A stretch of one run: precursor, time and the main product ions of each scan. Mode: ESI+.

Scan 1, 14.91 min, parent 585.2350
149.0941|8%
183.0875|3%
213.0574|16%
223.0801|3%
238.1266|4%
240.1051|19%
254.0756|2%
263.1097|2%
280.1451|6%
296.1340|5%
298.1654|6%
324.1339|3%
327.1727|9%
337.1851|3%
338.1314|3%
338.1577|6%
355.1587|6%
355.1785|36%
367.1448|4%
395.1331|5%
413.1494|33%
470.1711|59%
482.2331|3%
510.1893|13%
510.2122|29%
526.1851|3%
567.2145|6%
567.2291|4%
585.2390|100%

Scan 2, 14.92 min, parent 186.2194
57.0721|52%
71.0870|40%
84.9609|4%
85.1015|37%
99.1160|47%
107.0878|18%
113.1361|50%
114.9574|8%
123.1176|32%
128.9547|13%
133.0995|46%
144.9645|28%
151.1098|27%
157.9770|3%
169.1232|52%
169.1949|38%
169.2055|24%
186.2185|100%

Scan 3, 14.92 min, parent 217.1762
57.0722|5%
69.0704|17%
71.0861|4%
85.0649|6%
86.0987|7%
87.1018|4%
89.0604|15%
111.0506|9%
111.1162|100%
129.0717|12%
129.1261|36%
132.0996|32%
133.1051|32%
143.0935|6%
147.0800|4%
155.0713|11%
157.9982|6%
158.9765|5%
171.1571|18%
173.0795|21%
199.0952|7%
199.1491|8%
199.1664|20%
199.1797|12%

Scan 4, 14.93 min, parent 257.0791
57.0726|8%
71.0857|4%
95.0879|5%
111.0810|3%
119.0840|10%
123.0416|14%
123.0709|5%
135.0432|46%
139.1441|9%
145.0954|4%
145.1223|20%
173.1248|4%
175.1112|4%
175.1486|4%
181.0846|6%
193.1251|4%
193.1557|12%
194.1199|5%
195.1339|14%
199.2077|7%
203.1098|3%
211.1033|7%
211.1391|12%
215.0616|3%
215.8797|3%
216.0061|3%
221.1101|3%
221.1554|16%
229.0901|9%
229.1318|8%
239.0721|40%
239.1093|27%
239.1698|20%
239.1873|3%
240.1510|5%
257.0811|100%

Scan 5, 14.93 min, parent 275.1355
89.0607|11%
130.0627|8%
132.0862|6%
132.1051|11%
146.0610|11%
147.1162|16%
151.0382|7%
158.9750|19%
159.0891|33%
160.9890|7%
186.1093|6%
186.9935|14%
187.0855|7%
187.1158|13%
188.0123|25%
188.0690|93%
188.9869|59%
199.1370|9%
205.0972|66%
211.0930|7%
216.1548|9%
219.0056|7%
219.1372|7%
221.1678|12%
229.0096|10%
229.0753|10%
229.1326|62%
234.0168|36%
234.0434|6%
239.1133|23%
247.1697|11%
257.0897|10%
257.1222|15%
257.1430|21%
257.1935|44%
275.1347|100%

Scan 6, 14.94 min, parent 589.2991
123.1157|2%
201.1151|2%
202.1074|5%
216.1233|20%
298.1975|2%
328.1715|10%
335.1485|3%
375.1782|47%
542.2994|3%
554.3267|3%
589.2985|100%

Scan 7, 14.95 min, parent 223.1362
139.0381|10%
149.0238|10%
177.0545|10%
207.0324|100%
209.0127|8%

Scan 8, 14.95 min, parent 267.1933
129.0714|9%
142.1219|13%
149.0639|5%
155.0866|13%
165.0839|7%
181.0561|11%
181.0685|22%
207.0722|12%
209.0860|16%
209.1095|12%
221.0504|16%
221.0872|12%
221.1333|24%
231.0994|8%
231.1088|31%
249.1316|100%
249.1687|6%

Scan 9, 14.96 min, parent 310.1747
94.0303|5%
151.0478|34%
151.0867|77%
171.1483|6%
179.0438|78%
179.0815|78%
181.0625|6%
206.0228|9%
209.1758|4%
217.1502|8%
223.0382|10%
225.0942|9%
247.1187|42%
251.0233|6%
251.0472|11%
264.0496|10%
264.0872|82%
264.1357|5%
265.1348|5%
269.0420|27%
274.1776|6%
282.0905|14%
292.0811|100%
292.1124|13%
292.1584|5%
292.1992|17%

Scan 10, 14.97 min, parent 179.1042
61.0310|10%
63.0359|7%
89.0614|12%
90.0615|8%
91.0633|16%
93.0723|8%
95.0482|16%
113.0542|9%
117.0791|7%
119.0782|32%
121.0270|28%
133.0040|7%
133.0954|21%
135.0488|10%
135.0613|13%
137.0922|13%
137.9211|5%
143.0842|23%
146.9881|5%
147.0394|10%
151.0249|5%
151.0570|8%
151.1134|5%
161.0594|8%
161.0974|100%
161.1387|8%

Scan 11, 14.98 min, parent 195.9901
83.9262|8%
113.9365|6%
122.0946|24%
125.9629|20%
132.0773|14%
150.0897|78%
154.9669|100%
155.0157|14%
164.0486|7%
168.0999|66%
173.0572|6%
178.0866|11%
178.1697|8%

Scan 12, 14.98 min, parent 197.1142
67.0556|5%
95.0805|5%
105.0340|15%
119.0441|4%
121.1020|8%
123.0048|30%
123.0862|8%
123.1137|13%
125.9647|6%
133.1016|47%
137.0675|5%
137.0988|6%
137.1345|14%
139.1131|8%
141.0879|11%
151.0347|25%
151.0724|5%
151.0957|5%
151.1108|43%
155.0998|13%
155.9711|43%
161.0953|47%
161.1333|6%
169.0488|9%
169.1016|6%
179.0473|8%
179.0616|17%
179.1041|100%
179.1376|15%

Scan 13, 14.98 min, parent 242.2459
57.0701|39%
71.0862|56%
85.1006|71%
113.1382|17%
143.0023|16%
145.0182|13%
153.1250|23%
154.0640|28%
159.9882|19%
165.9010|41%
165.9161|14%
168.1434|19%
169.0594|19%
171.0880|29%
182.0622|58%
183.9170|15%
194.1200|26%
195.9154|16%
195.9333|26%
195.9558|34%
196.0330|16%
196.0799|16%
196.1322|75%
197.0650|16%
199.0867|64%
199.1113|31%
200.0920|21%
200.9791|37%
201.0057|47%
208.0183|21%
224.0635|40%
224.0746|17%
224.1300|22%
224.1645|100%
225.0677|45%
242.2483|79%

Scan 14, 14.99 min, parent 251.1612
75.0275|8%
121.0287|7%
129.0727|6%
139.0391|36%
149.0236|10%
157.1009|7%
187.1012|6%
209.0829|10%
233.1358|100%

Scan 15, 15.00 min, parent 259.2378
165.1088|7%
171.1106|4%
185.1138|4%
189.1257|12%
198.1851|80%
213.1632|6%
241.0538|3%
241.0675|5%
242.2115|15%
259.2382|100%

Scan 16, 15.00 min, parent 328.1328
121.1010|1%
149.0977|10%
160.0135|13%
178.0301|5%
213.0496|5%
246.1555|2%
246.1632|3%
297.1184|2%
310.1252|16%
310.2135|3%
328.1330|100%

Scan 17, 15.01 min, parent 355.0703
73.0468|5%
223.0514|2%
267.0008|34%
268.9847|3%
281.0615|11%
285.0106|2%
301.1765|2%
309.1942|2%
337.0941|2%
337.1174|2%
337.2443|7%
355.0730|100%

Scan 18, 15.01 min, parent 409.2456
133.0768|6%
197.1182|5%
215.1282|100%
259.1512|4%
303.1779|4%
303.1969|6%
347.2011|8%
391.1897|6%
391.2222|9%
391.2419|27%

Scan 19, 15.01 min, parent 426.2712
215.1310|100%
259.1533|10%
347.2159|9%
367.1363|11%
391.2398|37%
391.2688|6%
409.2468|4%
409.2690|7%
426.2733|32%

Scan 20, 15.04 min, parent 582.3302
254.1034|14%
358.2035|5%
546.3067|14%
564.3204|93%
582.3361|100%

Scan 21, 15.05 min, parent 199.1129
69.0700|16%
111.1164|62%
140.9609|3%
157.9761|4%
199.1154|100%

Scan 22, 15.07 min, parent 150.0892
80.0493|2%
90.0687|3%
132.0798|21%
150.0914|100%

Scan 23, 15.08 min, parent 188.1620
57.0707|2%
62.0619|15%
62.0692|2%
86.1010|4%
97.9664|3%
97.9735|4%
98.9694|4%
101.9575|4%
117.9378|6%
118.9404|2%
127.1100|6%
128.9456|5%
129.9545|1%
129.9665|2%
130.9802|2%
141.9559|27%
141.9813|5%
142.0655|5%
142.9578|22%
145.9545|5%
145.9606|5%
146.9553|21%
147.0017|5%
156.1100|4%
159.9694|18%
160.9787|4%
170.1342|2%
171.1359|17%
171.1456|12%
172.0859|6%
172.9747|20%
188.1632|100%

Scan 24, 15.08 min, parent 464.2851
136.0613|33%
152.0637|2%
186.2243|2%
193.1284|4%
211.1331|16%
281.0482|1%
293.2089|6%
303.0928|1%
311.2239|1%
343.0108|2%
343.0212|6%
420.1706|1%
446.2484|2%
446.2769|5%
464.2906|100%

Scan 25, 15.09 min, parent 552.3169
224.0892|13%
224.1003|3%
304.1890|4%
346.1990|4%
404.2227|3%
416.2552|3%
436.2754|6%
454.2888|3%
498.2741|8%
516.2861|3%
516.2966|8%
516.3065|5%
516.3321|3%
534.3073|68%
552.3235|100%

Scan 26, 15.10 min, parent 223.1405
135.0791|5%
139.0382|7%
149.0254|8%
163.1120|81%
177.0534|7%
207.0322|100%
223.1417|69%

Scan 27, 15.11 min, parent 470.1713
149.0949|14%
165.0929|7%
212.1138|4%
213.0591|16%
215.1289|43%
223.0797|15%
240.1103|100%
259.1608|4%
303.1823|14%
347.2051|10%
348.0514|4%
435.2506|17%
435.2734|19%
453.2653|9%
453.2859|12%
470.1691|73%

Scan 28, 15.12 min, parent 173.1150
55.0180|5%
55.0556|9%
55.9361|6%
67.0557|7%
69.0721|13%
81.0763|8%
84.9604|17%
93.0693|16%
95.0850|87%
99.0096|8%
99.0482|6%
100.9569|7%
109.1016|19%
113.0957|100%
115.0543|5%
115.1146|19%
116.9576|18%
119.0896|23%
125.9669|8%
127.0304|6%
128.9501|89%
129.0721|12%
131.9336|15%
131.9491|10%
137.0974|94%
140.9698|30%
142.9627|6%
145.0792|6%
145.1004|20%
145.1186|14%
154.9715|17%
155.0627|6%
155.0768|18%
155.1092|84%
173.1186|22%

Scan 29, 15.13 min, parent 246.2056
88.0761|10%
106.0852|3%
152.0747|1%
159.0054|1%
161.0667|21%
167.8744|2%
172.0957|5%
185.1542|33%
187.9858|2%
187.9974|2%
200.0569|2%
200.1098|4%
200.1442|5%
200.1607|2%
205.0063|6%
211.1206|2%
211.1513|2%
215.1236|2%
228.1307|5%
228.2430|5%
229.1562|4%
246.2069|100%

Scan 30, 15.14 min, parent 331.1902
137.0595|17%
149.0581|10%
161.0603|12%
201.1269|4%
201.1830|11%
210.0737|9%
214.0644|5%
221.0670|5%
225.0696|7%
225.0911|15%
241.0794|10%
253.0878|100%
253.1926|18%
270.0944|5%
271.2041|23%
281.0770|16%
281.1083|8%
285.1022|13%
285.1228|41%
285.1751|8%
295.1740|5%
295.1958|19%
295.2256|18%
301.1023|5%
301.1219|8%
313.1074|96%
313.2293|39%

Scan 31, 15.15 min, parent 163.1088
89.0615|2%
105.0708|1%
106.9973|2%
107.0502|7%
107.0725|1%
116.9644|1%
121.0654|2%
123.0816|3%
130.9615|1%
131.0434|1%
135.0804|17%
135.1163|1%
145.0699|3%
145.0962|1%
147.0807|4%
163.1121|100%

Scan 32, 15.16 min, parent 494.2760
293.1302|9%
366.1905|11%
378.1870|55%
423.2391|100%

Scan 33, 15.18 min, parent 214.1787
57.0741|2%
84.9606|3%
95.0837|3%
125.0892|2%
127.0130|3%
128.9491|3%
133.1028|4%
137.1380|2%
140.9988|27%
150.1043|5%
154.0979|4%
154.9627|2%
158.0264|47%
161.1318|11%
161.1444|2%
172.9738|9%
173.0096|22%
179.1435|17%
196.0605|3%
196.1000|5%
196.1319|3%
196.1462|5%
196.1715|16%
197.1496|16%
214.1787|100%

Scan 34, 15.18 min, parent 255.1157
97.0666|3%
182.0936|3%
199.0555|51%
199.1236|3%
201.0725|7%
213.0795|6%
213.8875|3%
219.1450|4%
227.1224|5%
237.1001|4%
237.1481|8%
255.1141|100%

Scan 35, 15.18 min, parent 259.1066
59.0509|13%
84.9697|5%
94.0298|9%
95.0890|5%
109.1036|5%
120.0791|34%
127.1133|5%
129.0547|11%
153.1267|7%
157.0982|5%
166.0884|5%
171.1138|6%
171.1369|5%
171.1697|13%
175.1125|11%
185.1196|16%
189.0740|5%
189.1284|100%
195.1132|11%
195.1361|6%
197.1534|5%
198.1790|6%
205.1553|7%
213.0956|32%
213.1251|7%
214.1752|5%
215.1025|10%
216.2070|5%
218.0244|9%
218.0432|7%
223.1689|11%
241.0527|13%
241.0816|13%
241.1326|17%
241.1487|16%
241.1798|14%

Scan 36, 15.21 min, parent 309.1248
131.0476|76%
133.1003|4%
137.0985|5%
147.1160|5%
149.0958|4%
153.0905|5%
161.0707|20%
165.0933|15%
171.1048|6%
175.1436|5%
179.1060|5%
193.1580|11%
203.1418|5%
217.1554|5%
219.1397|5%
221.0864|11%
221.1549|52%
223.1305|5%
224.0538|7%
245.1967|6%
251.1619|4%
255.1763|7%
263.0818|66%
263.1382|4%
263.1903|4%
263.2093|5%
268.0532|9%
272.8775|10%
273.1873|38%
281.0923|8%
291.0796|100%
291.1962|89%

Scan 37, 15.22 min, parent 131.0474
61.0313|2%
73.0476|3%
73.0664|1%
84.9655|1%
89.0606|3%
89.9411|2%
90.0710|1%
95.0852|2%
103.0551|12%
112.9561|8%
113.0637|3%
131.0495|100%

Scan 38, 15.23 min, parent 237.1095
57.0745|3%
89.0608|6%
121.0047|4%
125.0588|5%
128.9495|4%
131.0484|19%
135.0381|3%
135.0606|3%
149.0589|25%
151.0872|3%
165.9061|5%
173.1339|4%
177.0885|9%
178.9919|6%
179.0368|4%
181.1204|4%
183.9195|6%
191.0684|3%
191.1156|9%
191.1781|3%
195.1003|5%
195.1157|5%
195.9118|8%
195.9308|10%
195.9458|4%
201.1709|3%
206.9257|6%
209.1509|7%
217.1391|26%
219.0833|21%
219.1098|5%
219.1539|37%
219.1734|8%
221.0854|26%
222.1506|3%
237.1086|100%

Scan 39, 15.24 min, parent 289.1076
89.0587|17%
132.1023|5%
133.0271|36%
137.0579|100%
145.0749|7%
151.0417|41%
161.9678|8%
165.0524|63%
169.0940|4%
171.1357|22%
173.0136|7%
175.1466|4%
175.9888|26%
182.9631|6%
185.1423|19%
189.9708|4%
197.1172|4%
204.0043|4%
204.0148|26%
217.9689|9%
243.1599|10%
243.2237|5%
244.0043|7%
248.0022|11%
248.0330|12%
251.0597|10%
252.8917|5%
271.0558|14%
271.1015|5%
271.1217|10%
271.1489|13%
271.1863|13%

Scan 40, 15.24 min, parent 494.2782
378.1816|34%
423.2422|100%
494.2804|11%

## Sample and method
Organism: Aspergillus sydowii
Instrument: TripleTOF 5600
Material: culture supernatant
Time: 4 days
Treatment: 5.13 M NaCl
Strain: EXF-12860
Method: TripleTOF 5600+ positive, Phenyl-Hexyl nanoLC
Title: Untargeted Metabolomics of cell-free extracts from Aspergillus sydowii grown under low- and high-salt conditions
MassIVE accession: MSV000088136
